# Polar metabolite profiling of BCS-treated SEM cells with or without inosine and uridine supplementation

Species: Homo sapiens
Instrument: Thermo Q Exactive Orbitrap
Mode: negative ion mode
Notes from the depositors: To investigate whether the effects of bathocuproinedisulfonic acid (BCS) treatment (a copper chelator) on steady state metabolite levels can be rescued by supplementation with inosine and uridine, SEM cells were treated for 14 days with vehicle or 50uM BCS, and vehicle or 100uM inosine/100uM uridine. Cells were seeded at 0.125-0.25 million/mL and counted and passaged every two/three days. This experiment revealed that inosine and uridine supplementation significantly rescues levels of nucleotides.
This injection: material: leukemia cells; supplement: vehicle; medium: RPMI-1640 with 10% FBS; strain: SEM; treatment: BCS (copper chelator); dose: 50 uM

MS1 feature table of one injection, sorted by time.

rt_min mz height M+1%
1.69 242.962 2.1e4 -
1.69 127.041 2.1e4 -
1.69 135.021 1.9e4 -
1.71 288.975 3.4e4 -
1.71 201.078 2.5e4 -
1.71 694.959 2.3e4 -
1.73 394.938 3.3e4 -
1.75 707.144 1.1e5 -
1.75 388.969 3.7e4 -
1.75 368.317 2.3e4 -
1.77 867.521 1.9e5 49
1.77 821.535 1.3e5 -
1.79 862.558 2.1e5 -
1.79 913.583 1.8e5 -
1.79 869.534 9.0e4 -
1.79 907.537 8.8e4 -
1.79 615.025 8.6e4 -
1.79 722.162 6.4e4 -
1.81 484.305 5.7e5 35
1.81 819.522 3.1e5 -
1.81 393.769 2.2e5 -
1.81 866.511 1.8e5 -
1.81 858.527 1.8e5 -
1.81 909.553 1.6e5 58
1.81 85.004 1.6e5 -
1.81 777.563 1.0e5 -
1.83 884.542 8.3e5 -
1.83 764.528 7.2e5 66
1.83 473.282 2.8e5 -
1.83 98.509 1.6e5 -
1.84 654.304 1.4e6 30
1.84 323.190 9.9e5 -
1.84 282.280 4.4e5 -
1.84 749.535 2.8e5 -
1.84 312.291 2.6e5 -
1.86 703.170 1.5e6 -
1.86 307.158 1.4e6 -
1.86 749.193 1.2e6 -
1.86 786.533 9.9e5 -
1.86 868.575 8.2e5 -
